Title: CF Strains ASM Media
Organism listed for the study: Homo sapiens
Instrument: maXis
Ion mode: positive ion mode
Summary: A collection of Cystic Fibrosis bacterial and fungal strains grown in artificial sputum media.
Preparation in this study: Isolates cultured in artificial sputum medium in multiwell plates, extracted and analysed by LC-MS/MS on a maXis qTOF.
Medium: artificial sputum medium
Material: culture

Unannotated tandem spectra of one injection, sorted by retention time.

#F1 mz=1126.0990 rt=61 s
No. m/z Intensity
1 205.098 100
2 188.071 41
3 922.016 35
4 206.102 27
5 923.008 5
6 189.075 5
7 168.812 4
8 186.882 4
9 190.791 4
10 160.097 4
11 146.063 3

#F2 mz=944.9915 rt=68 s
No. m/z Intensity
1 944.985 100
2 607.938 27
3 562.890 23
4 935.353 22
5 175.033 21
6 704.791 19
7 531.781 19
8 744.996 18
9 639.891 17
10 730.795 17
11 778.915 17
12 896.367 17
13 761.916 15
14 419.427 15
15 591.949 14
16 760.808 13
17 217.984 12
18 825.951 12

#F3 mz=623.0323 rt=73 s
No. m/z Intensity
1 623.030 100
2 540.006 81
3 455.986 37
4 475.992 34
5 558.008 30
6 477.989 30
7 244.918 28
8 376.006 20
9 379.968 20
10 475.002 20
11 479.000 19
12 121.999 18
13 353.947 18
14 309.000 17
15 575.204 17
16 291.932 17
17 388.736 17
18 229.930 16
19 310.939 16
20 541.034 16
21 525.260 16
22 289.956 16
23 600.014 16
24 263.919 15
25 559.006 15
26 458.997 15
27 290.914 15
28 394.965 15
29 162.067 15
30 209.973 15
31 611.373 15
32 376.940 14
33 408.780 14
34 247.922 14
35 269.937 14
36 331.945 14

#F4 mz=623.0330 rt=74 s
No. m/z Intensity
1 623.029 100
2 540.006 88
3 413.973 39
4 477.993 33
5 411.977 29
6 455.991 22
7 541.016 22
8 373.965 20
9 558.020 19
10 289.942 19
11 559.024 19
12 287.947 18
13 284.931 18
14 182.968 18
15 350.001 18
16 478.044 18
17 329.957 17
18 540.096 17
19 620.896 16
20 414.968 15
21 371.974 15
22 416.042 15
23 312.944 15
24 283.955 14
25 312.016 14
26 309.952 13
27 391.960 13
28 458.103 13
29 478.980 13
30 381.857 13
31 395.968 13
32 409.886 13
33 305.951 13
34 259.014 12
35 356.951 12
36 255.205 12

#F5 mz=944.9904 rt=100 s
No. m/z Intensity
1 944.995 100
2 435.109 50
3 820.919 44
4 904.987 43
5 392.858 42
6 616.041 39
7 146.067 37
8 653.117 36
9 788.904 35
10 782.836 33
11 318.815 33
12 532.767 30
13 773.863 30
14 814.671 30
15 832.555 29
16 155.889 26
17 204.070 25
18 781.568 25
19 798.851 24
20 874.870 23
21 654.988 21
22 821.938 21
23 925.554 21
24 658.024 19
25 742.659 17
26 656.753 13

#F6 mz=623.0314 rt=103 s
No. m/z Intensity
1 623.029 100
2 540.007 79
3 558.020 69
4 477.986 26
5 86.057 14
6 292.925 14
7 164.932 13
8 122.992 13
9 413.975 13
10 336.109 13
11 416.014 12
12 290.931 12
13 457.982 12
14 534.066 12
15 238.137 11
16 585.947 11
17 246.984 11
18 290.007 11
19 390.902 11
20 444.543 11
21 487.188 11
22 310.764 11
23 329.951 11
24 476.979 11
25 541.005 11
26 127.992 10
27 164.965 10
28 558.099 10
29 392.988 10
30 353.949 10
31 167.947 10
32 207.996 10
33 414.952 10
34 475.998 10
35 288.938 9
36 394.009 9

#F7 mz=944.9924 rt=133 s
No. m/z Intensity
1 944.992 100
2 227.077 35
3 663.174 34
4 316.859 29
5 264.970 27
6 767.853 27
7 747.005 25
8 674.179 24
9 774.676 23
10 164.034 22
11 589.070 22
12 590.972 22
13 713.987 21
14 589.861 20
15 931.345 20
16 508.969 18

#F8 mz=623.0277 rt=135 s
No. m/z Intensity
1 623.032 100
2 540.003 61
3 558.017 44
4 541.009 34
5 477.992 30
6 393.972 26
7 456.021 25
8 475.991 25
9 413.982 24
10 478.074 24
11 415.382 23
12 455.981 22
13 149.951 21
14 353.964 21
15 379.848 21
16 311.020 21
17 289.950 19
18 594.718 18
19 102.008 17
20 352.968 17
21 457.981 16
22 493.996 16
23 188.017 16
24 535.698 16
25 105.985 16
26 331.948 16
27 146.057 15
28 333.954 15
29 392.267 15
30 519.127 15
31 541.367 15
32 311.999 15
33 332.957 15
34 131.958 14
35 206.960 14
36 230.237 14

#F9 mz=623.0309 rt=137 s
No. m/z Intensity
1 623.028 100
2 477.992 86
3 291.943 59
4 393.965 48
5 558.013 41
6 455.985 40
7 540.008 37
8 125.993 29
9 478.983 28
10 214.896 28
11 249.069 26
12 311.946 22
13 456.989 22
14 112.998 21
15 333.942 21
16 389.104 21
17 212.916 21
18 270.924 21
19 587.574 21
20 325.961 21
21 548.946 21
22 146.998 20
23 247.932 20
24 331.945 20
25 360.916 20
26 458.882 20
27 541.003 20
28 371.970 19
29 456.785 19
30 182.933 19
31 310.935 19
32 313.000 19
33 529.166 19
34 559.043 19
35 287.947 19
36 329.982 19

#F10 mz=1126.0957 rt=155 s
No. m/z Intensity
1 205.098 100
2 188.071 75
3 206.100 30
4 922.012 21
5 917.180 17
6 189.070 13
7 204.059 13
8 146.063 11
9 1069.704 11
10 227.080 10
11 593.768 10
12 144.042 10
13 1034.156 10
14 720.882 9
15 800.325 9
16 203.999 8
17 188.932 8
18 775.119 8
19 216.964 8
20 757.861 7
21 923.030 7
22 944.000 7
23 613.213 7
24 752.807 7
25 1026.951 6
26 189.821 6
27 823.855 6
28 414.268 6
29 500.306 6
30 1053.112 5
31 658.667 5
32 1112.090 5
33 887.474 5
34 1123.180 5

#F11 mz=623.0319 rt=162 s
No. m/z Intensity
1 540.004 100
2 623.031 78
3 477.986 48
4 558.019 44
5 393.972 43
6 541.010 40
7 333.937 24
8 150.077 23
9 356.132 23
10 353.952 23
11 136.061 23
12 157.911 22
13 239.193 22
14 155.079 21
15 457.994 21
16 82.039 21
17 281.162 21
18 369.799 21
19 531.098 20
20 187.070 20
21 248.978 19
22 255.110 18
23 291.973 18
24 380.142 18
25 293.180 18
26 306.062 18
27 413.983 17
28 310.018 17
29 357.172 17
30 105.990 17
31 124.943 17
32 271.992 17
33 362.020 17
34 416.975 17
35 433.465 17
36 270.983 17

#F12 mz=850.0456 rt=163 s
No. m/z Intensity
1 807.998 100
2 134.033 18
3 678.703 18
4 492.185 15
5 203.222 14
6 672.559 14
7 330.054 14
8 806.652 14
9 599.595 13
10 145.065 13
11 767.952 13
12 634.166 12
13 753.254 12
14 766.223 12
15 205.102 12
16 355.169 12
17 516.725 12
18 621.143 12
19 686.394 12
20 187.108 12
21 240.107 12
22 501.218 12
23 627.411 11
24 668.272 11
25 789.647 11
26 345.049 11
27 343.106 10
28 426.084 10
29 650.742 10
30 809.975 10
31 615.351 10
32 716.139 9
33 725.468 9
34 809.000 9
35 174.040 9
36 213.078 9

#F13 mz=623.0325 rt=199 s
No. m/z Intensity
1 540.006 100
2 623.028 49
3 455.988 29
4 477.987 26
5 289.946 23
6 320.137 20
7 558.020 18
8 413.983 17
9 290.924 14
10 414.948 14
11 528.344 14
12 582.095 14
13 614.730 14
14 171.108 14
15 459.227 14
16 266.110 14
17 408.186 13
18 464.820 13
19 142.068 13
20 316.937 13
21 318.113 13
22 540.134 13
23 618.195 13
24 248.913 12
25 269.944 12
26 615.958 12
27 221.979 12
28 334.937 12
29 436.924 12
30 304.156 12
31 311.939 12
32 171.074 12
33 311.964 12
34 526.226 12
35 458.972 12
36 499.498 12

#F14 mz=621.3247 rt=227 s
No. m/z Intensity
1 405.213 100
2 540.004 63
3 320.128 51
4 263.098 48
5 120.080 41
6 387.202 29
7 433.209 29
8 189.126 27
9 393.968 27
10 406.221 25
11 413.982 22
12 258.151 21
13 518.292 21
14 331.972 20
15 125.997 20
16 217.075 19
17 110.072 19
18 121.088 19
19 353.955 19
20 372.296 19
21 268.141 17
22 454.685 17
23 218.100 16
24 220.149 16
25 131.965 16
26 143.118 16
27 188.137 16
28 475.997 16
29 558.018 16
30 123.042 16
31 136.098 16
32 272.156 16
33 230.111 16
34 273.170 16
35 286.931 16
36 323.189 16

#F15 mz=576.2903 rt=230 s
No. m/z Intensity
1 485.058 100
2 486.060 49
3 503.062 34
4 393.008 24
5 129.105 21
6 300.216 19
7 297.152 18
8 429.031 18
9 234.988 17
10 333.091 16
11 444.158 15
12 419.227 14
13 233.130 14
14 380.231 14
15 487.109 14
16 313.891 14
17 328.287 14
18 569.260 14
19 188.008 13
20 315.657 13
21 302.172 13
22 386.118 12
23 525.118 12
24 168.063 12
25 330.166 12
26 426.836 12
27 502.269 12
28 411.030 12
29 314.218 11
30 503.147 11
31 381.694 11
32 468.999 11
33 488.351 11
34 570.195 11
35 164.983 11
36 292.840 11

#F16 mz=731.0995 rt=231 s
No. m/z Intensity
1 377.045 100
2 378.051 31
3 355.065 15
4 379.045 13
5 488.163 12
6 600.267 12
7 688.792 12
8 339.111 11
9 375.309 11
10 116.072 11
11 194.122 11
12 517.100 11
13 549.133 11
14 512.973 10
15 463.141 10
16 297.087 10
17 389.187 10
18 709.008 10
19 267.126 10
20 626.844 10
21 226.123 9
22 374.143 9
23 300.147 9
24 395.056 9
25 508.247 9
26 716.331 9
27 195.087 9
28 519.979 9
29 574.842 9
30 231.091 8
31 602.285 8
32 132.084 8
33 509.929 8
34 615.045 8
35 628.851 8
36 155.909 7

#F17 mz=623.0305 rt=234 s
No. m/z Intensity
1 623.031 100
2 540.005 79
3 351.959 37
4 475.995 36
5 287.945 34
6 415.984 33
7 479.001 31
8 510.253 28
9 224.110 27
10 493.991 27
11 120.083 26
12 187.007 25
13 163.074 25
14 337.145 25
15 291.937 24
16 125.994 24
17 164.932 24
18 213.090 23
19 341.010 23
20 359.215 23
21 497.944 23
22 280.852 22
23 519.250 21
24 558.009 21
25 423.242 21
26 468.109 21
27 477.988 21
28 550.070 21
29 232.957 20
30 202.079 20
31 219.077 20
32 246.938 20
33 289.059 20
34 593.328 20
35 254.929 19
36 372.949 19

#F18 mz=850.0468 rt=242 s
No. m/z Intensity
1 807.989 100
2 129.065 20
3 98.064 19
4 228.095 17
5 584.178 17
6 647.876 17
7 345.008 17
8 809.002 16
9 115.036 16
10 195.110 16
11 265.067 16
12 692.266 16
13 612.751 16
14 639.308 15
15 372.983 14
16 231.999 14
17 494.959 14
18 592.075 14
19 265.125 14
20 567.356 14
21 631.946 13
22 780.295 13
23 120.081 13
24 456.212 12
25 453.203 12
26 578.083 12
27 297.138 12
28 291.125 12
29 435.114 12
30 220.090 11
31 468.750 11
32 494.760 11
33 521.291 11
34 768.763 11
35 138.051 11
36 461.266 11

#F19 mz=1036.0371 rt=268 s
No. m/z Intensity
1 943.990 100
2 115.038 44
3 944.997 23
4 1008.181 19
5 204.090 18
6 946.984 17
7 156.095 17
8 1014.800 16
9 118.101 15
10 349.063 15
11 342.848 14
12 391.185 14
13 316.152 12
14 406.224 11
15 857.733 11
16 917.769 11
17 944.091 11
18 922.020 10
19 134.922 10
20 347.698 9
21 837.415 9
22 363.080 9
23 944.158 9
24 302.148 8
25 377.094 8
26 1005.122 8
27 1022.801 8
28 344.222 8
29 699.744 8
30 221.091 8
31 584.788 8
32 797.217 8
33 690.222 8
34 908.818 8
35 1005.387 8
36 744.811 7

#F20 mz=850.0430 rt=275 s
No. m/z Intensity
1 808.002 100
2 808.986 23
3 120.079 19
4 460.049 18
5 297.186 17
6 130.051 16
7 244.091 16
8 256.133 16
9 716.964 16
10 697.532 16
11 374.224 15
12 596.100 15
13 315.167 15
14 223.114 15
15 720.770 14
16 753.385 14
17 183.138 14
18 176.092 13
19 215.152 13
20 756.422 13
21 86.101 13
22 629.355 13
23 819.331 13
24 249.113 12
25 363.137 12
26 467.184 12
27 737.020 12
28 297.125 12
29 543.312 12
30 667.948 12
31 572.157 12
32 300.161 11
33 342.259 11
34 484.765 11
35 510.895 11
36 584.255 11

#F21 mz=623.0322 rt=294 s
No. m/z Intensity
1 623.027 100
2 540.003 52
3 477.984 44
4 413.974 37
5 558.005 23
6 621.272 23
7 476.004 23
8 374.162 19
9 167.114 18
10 455.986 17
11 251.125 17
12 478.990 16
13 262.120 16
14 289.942 15
15 415.960 15
16 460.971 15
17 405.795 15
18 266.175 14
19 308.086 14
20 519.997 14
21 372.944 14
22 393.971 14
23 84.082 13
24 208.978 13
25 415.049 13
26 559.021 13
27 123.121 13
28 238.999 13
29 435.777 13
30 533.024 13
31 351.982 12
32 353.953 12
33 373.967 12
34 395.967 12
35 294.144 12
36 306.935 12

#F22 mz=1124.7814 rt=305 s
No. m/z Intensity
1 584.877 100
2 582.879 34
3 586.874 33
4 560.898 20
5 583.882 17
6 584.505 16
7 252.134 14
8 327.161 14
9 585.928 14
10 582.987 13
11 690.238 12
12 602.897 12
13 1006.876 12
14 562.907 11
15 887.948 11
16 167.091 11
17 394.712 11
18 223.147 10
19 260.199 10
20 564.881 10
21 582.949 10
22 1011.758 10
23 585.226 10
24 852.885 10
25 456.921 10
26 585.880 10
27 584.976 10
28 415.195 10
29 441.139 10
30 539.921 10
31 581.965 10
32 600.851 9
33 771.327 9
34 585.048 9
35 815.342 9
36 540.933 9

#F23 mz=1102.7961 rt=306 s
No. m/z Intensity
1 562.895 100
2 560.900 66
3 564.895 49
4 542.904 21
5 540.911 21
6 561.906 16
7 187.059 13
8 563.901 13
9 373.417 11
10 565.899 11
11 183.159 11
12 294.192 10
13 538.906 10
14 562.953 9
15 487.228 9
16 793.865 9
17 366.189 9
18 162.014 9
19 415.102 9
20 482.938 8
21 543.918 8
22 327.193 8
23 584.880 8
24 235.131 8
25 1064.159 8
26 630.263 8
27 954.675 8
28 483.912 7
29 930.666 7
30 582.901 7
31 544.907 7
32 943.224 7
33 480.934 7
34 541.960 7
35 370.255 7
36 943.957 7

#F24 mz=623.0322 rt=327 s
No. m/z Intensity
1 540.004 100
2 623.033 55
3 541.010 45
4 125.995 38
5 130.047 34
6 558.004 31
7 413.980 31
8 477.998 29
9 393.969 28
10 475.997 26
11 110.072 26
12 455.985 25
13 180.872 24
14 205.755 24
15 384.803 23
16 457.988 23
17 229.984 23
18 309.950 23
19 141.021 22
20 292.922 22
21 409.166 22
22 275.937 22
23 457.049 22
24 355.975 21
25 411.982 21
26 246.931 20
27 165.065 19
28 620.990 19
29 117.038 19
30 516.979 19
31 470.382 18
32 115.038 18
33 245.936 18
34 270.090 18
35 436.176 18
36 266.921 18

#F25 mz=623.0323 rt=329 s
No. m/z Intensity
1 540.003 100
2 623.035 88
3 477.990 83
4 475.998 49
5 393.980 47
6 351.962 43
7 455.990 38
8 292.925 36
9 425.162 36
10 558.011 35
11 249.898 33
12 621.005 32
13 191.968 32
14 541.016 32
15 269.966 31
16 135.045 30
17 144.063 29
18 270.005 29
19 312.002 29
20 590.281 29
21 352.940 28
22 558.045 28
23 478.048 27
24 239.107 27
25 375.953 27
26 323.171 26
27 330.997 26
28 395.956 26
29 457.986 26
30 224.941 25
31 331.952 25
32 476.988 25
33 559.042 25
34 621.248 25
35 541.488 25
36 289.932 24

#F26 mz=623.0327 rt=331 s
No. m/z Intensity
1 623.032 100
2 540.008 88
3 558.006 55
4 541.001 51
5 477.989 49
6 621.413 49
7 415.972 39
8 457.984 32
9 120.085 31
10 201.150 31
11 289.942 30
12 478.048 30
13 354.951 29
14 86.957 28
15 475.994 27
16 129.107 26
17 479.006 26
18 393.970 25
19 184.075 24
20 426.162 24
21 239.178 23
22 413.975 23
23 260.029 23
24 291.936 23
25 539.937 23
26 456.993 22
27 130.072 22
28 414.951 21
29 476.094 20
30 185.090 20
31 281.949 20
32 227.999 19
33 482.352 19
34 476.997 19
35 164.927 18
36 332.087 18

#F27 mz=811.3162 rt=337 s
No. m/z Intensity
1 425.136 100
2 426.140 28
3 409.163 22
4 427.135 12
5 410.163 6
6 184.077 4
7 405.135 3
8 750.959 3
9 86.101 3
10 295.161 3
11 428.160 3
12 426.237 3

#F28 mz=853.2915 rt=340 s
No. m/z Intensity
1 409.161 100
2 410.164 38
3 808.997 14
4 184.072 11
5 807.991 11
6 470.214 11
7 484.122 10
8 365.067 10
9 243.151 9
10 285.196 9
11 705.329 9
12 409.224 9
13 131.001 9
14 469.123 9
15 471.122 9
16 203.024 9
17 463.253 8
18 369.169 8
19 517.191 8
20 169.137 7
21 236.071 7
22 267.123 7
23 388.192 7
24 412.288 7
25 157.061 7
26 466.218 7
27 332.217 7
28 409.343 7
29 463.133 7
30 471.029 7
31 643.108 7
32 271.052 7
33 757.981 7
34 541.053 6
35 611.246 6
36 778.942 6

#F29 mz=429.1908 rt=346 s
No. m/z Intensity
1 133.067 100
2 136.068 20
3 83.054 17
4 105.075 17
5 184.985 16
6 205.045 14
7 359.019 14
8 311.300 14
9 98.027 13
10 282.890 13
11 106.071 13
12 243.107 13
13 106.110 13
14 103.963 13
15 190.953 13
16 123.119 13
17 368.253 12
18 95.046 12
19 243.895 11
20 196.149 11
21 107.083 10
22 193.093 10
23 284.937 10
24 175.112 10
25 282.059 10
26 266.921 10
27 398.247 10
28 188.972 9
29 226.979 9
30 103.055 9
31 115.015 9
32 222.930 9
33 279.126 9
34 185.096 9
35 187.146 9
36 297.205 9

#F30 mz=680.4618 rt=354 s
No. m/z Intensity
1 680.456 100
2 622.020 80
3 110.072 62
4 171.102 51
5 428.052 51
6 487.337 50
7 316.145 48
8 437.280 48
9 348.183 46
10 453.192 46
11 229.035 45
12 491.233 45
13 563.088 45
14 421.207 43
15 112.992 42
16 400.201 39
17 157.093 38
18 382.856 38
19 405.079 38
20 466.978 36
21 136.075 36
22 250.172 36
23 268.108 36
24 345.222 36
25 371.215 36
26 257.101 35
27 437.191 34
28 517.932 34
29 254.133 33
30 443.040 32
31 515.357 32
32 440.208 31
33 629.125 29
34 138.104 28
35 250.857 28
36 673.988 28

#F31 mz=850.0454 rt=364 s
No. m/z Intensity
1 437.192 100
2 807.995 50
3 438.198 41
4 809.007 32
5 142.946 15
6 119.088 14
7 439.186 13
8 810.008 13
9 528.961 12
10 348.194 12
11 686.045 12
12 724.103 12
13 464.284 11
14 585.331 11
15 759.037 10
16 809.016 10
17 310.238 10
18 742.566 10
19 184.083 9
20 214.805 9
21 243.064 9
22 661.611 9
23 135.079 9
24 393.295 9
25 729.032 9
26 416.257 9
27 415.207 9
28 441.948 9
29 598.125 9
30 627.530 9
31 364.095 8
32 529.029 8
33 774.858 8
34 677.010 8
35 359.034 8
36 432.245 8

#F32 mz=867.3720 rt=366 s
No. m/z Intensity
1 453.167 100
2 454.171 28
3 455.168 17
4 437.194 16
5 438.199 5

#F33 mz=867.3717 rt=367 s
No. m/z Intensity
1 453.168 100
2 454.170 47
3 455.166 18
4 437.193 15
5 438.202 8
6 454.246 5
7 409.218 3

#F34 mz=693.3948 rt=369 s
No. m/z Intensity
1 437.193 100
2 438.199 13
3 529.134 12
4 611.047 12
5 303.189 12
6 342.193 11
7 418.881 11
8 204.090 11
9 457.320 11
10 313.067 10
11 374.835 10
12 670.344 10
13 563.050 10
14 259.104 10
15 567.137 10
16 555.186 10
17 569.075 9
18 437.002 9
19 439.200 9
20 445.038 9
21 482.819 9
22 557.348 9
23 274.130 9
24 581.088 8
25 584.956 8
26 440.208 8
27 511.106 8
28 601.192 8
29 151.012 7
30 171.014 7
31 651.011 7
32 562.121 7
33 393.315 7
34 613.050 7
35 278.190 5
36 415.227 5

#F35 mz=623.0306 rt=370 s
No. m/z Intensity
1 623.032 100
2 477.986 92
3 540.001 69
4 475.985 61
5 351.966 60
6 438.198 58
7 437.203 50
8 331.976 44
9 386.255 42
10 352.033 40
11 437.738 38
12 479.244 38
13 393.969 38
14 287.949 37
15 274.934 34
16 277.120 34
17 561.297 33
18 123.994 31
19 420.192 31
20 162.047 31
21 202.104 31
22 330.936 31
23 621.258 31
24 411.131 30
25 142.949 29
26 289.939 28
27 298.875 27
28 262.011 26
29 409.110 26
30 583.006 26
31 621.446 26
32 152.061 25
33 292.952 25
34 531.172 25
35 538.010 25
36 312.947 24

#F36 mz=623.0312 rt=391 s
No. m/z Intensity
1 540.004 100
2 623.033 95
3 455.984 50
4 181.131 32
5 541.025 30
6 477.987 28
7 455.007 26
8 415.965 23
9 619.475 23
10 456.980 22
11 373.309 21
12 322.274 20
13 353.953 20
14 123.994 20
15 349.972 20
16 437.094 20
17 477.995 20
18 287.945 20
19 331.946 19
20 267.948 19
21 563.272 19
22 341.285 18
23 393.979 18
24 218.992 18
25 333.944 18
26 411.990 18
27 505.160 18
28 353.171 17
29 185.946 17
30 240.132 17
31 270.993 17
32 393.252 17
33 483.234 17
34 621.307 17
35 167.940 16
36 182.971 16

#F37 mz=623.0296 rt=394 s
No. m/z Intensity
1 623.031 100
2 540.009 62
3 287.956 38
4 455.980 30
5 477.989 28
6 343.142 23
7 393.965 22
8 291.936 22
9 621.426 22
10 617.834 21
11 270.911 21
12 334.933 20
13 289.962 19
14 264.268 19
15 559.013 19
16 566.333 19
17 161.024 18
18 263.045 18
19 311.946 18
20 479.718 18
21 92.078 18
22 253.215 18
23 475.991 18
24 470.766 18
25 227.129 17
26 439.816 17
27 331.960 17
28 524.841 17
29 566.205 17
30 354.042 17
31 415.965 17
32 557.080 17
33 263.148 16
34 183.140 16
35 467.262 16
36 166.926 15

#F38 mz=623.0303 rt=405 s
No. m/z Intensity
1 623.030 100
2 539.999 70
3 558.011 33
4 332.935 33
5 393.966 33
6 541.008 32
7 621.411 30
8 432.220 26
9 330.022 25
10 167.984 25
11 254.926 23
12 202.110 23
13 374.297 22
14 457.992 21
15 249.898 21
16 621.342 21
17 168.012 20
18 274.934 20
19 442.266 20
20 516.102 20
21 568.336 20
22 247.931 19
23 441.297 19
24 478.092 19
25 524.285 19
26 415.960 19
27 327.179 19
28 259.174 18
29 329.957 18
30 164.937 18
31 289.935 18
32 334.937 18
33 435.197 18
34 547.053 17
35 124.992 17
36 282.273 17

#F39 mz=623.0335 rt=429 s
No. m/z Intensity
1 623.028 100
2 341.302 44
3 443.249 43
4 184.072 43
5 304.967 29
6 283.014 27
7 265.028 26
8 492.004 26
9 530.366 26
10 177.114 25
11 479.009 25
12 507.177 25
13 621.417 25
14 265.000 24
15 265.051 24
16 422.673 24
17 586.034 24
18 253.149 23
19 290.860 23
20 228.011 22
21 478.970 22
22 340.922 21
23 351.299 21
24 370.741 21
25 531.172 20
26 576.330 20
27 619.362 20
28 621.347 20
29 457.134 19
30 540.016 19
31 620.267 19
32 352.302 19
33 493.001 19
34 530.769 19
35 606.982 18
36 398.703 18

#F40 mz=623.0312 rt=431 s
No. m/z Intensity
1 623.030 100
2 184.078 45
3 229.144 27
4 537.503 25
5 238.094 22
6 569.014 21
7 310.316 21
8 513.824 20
9 556.157 20
10 356.973 19
11 187.111 18
12 349.167 18
13 534.310 17
14 283.018 16
15 562.508 16
16 341.305 16
17 443.253 16
18 257.143 16
19 418.861 16
20 319.203 15
21 342.304 15
22 509.822 15
23 561.990 15
24 381.655 15
25 399.780 15
26 307.148 14
27 242.284 14
28 310.859 14
29 459.917 14
30 321.241 13
31 455.159 13
32 621.496 13
33 243.287 13
34 540.060 12
35 348.031 12
36 608.918 12
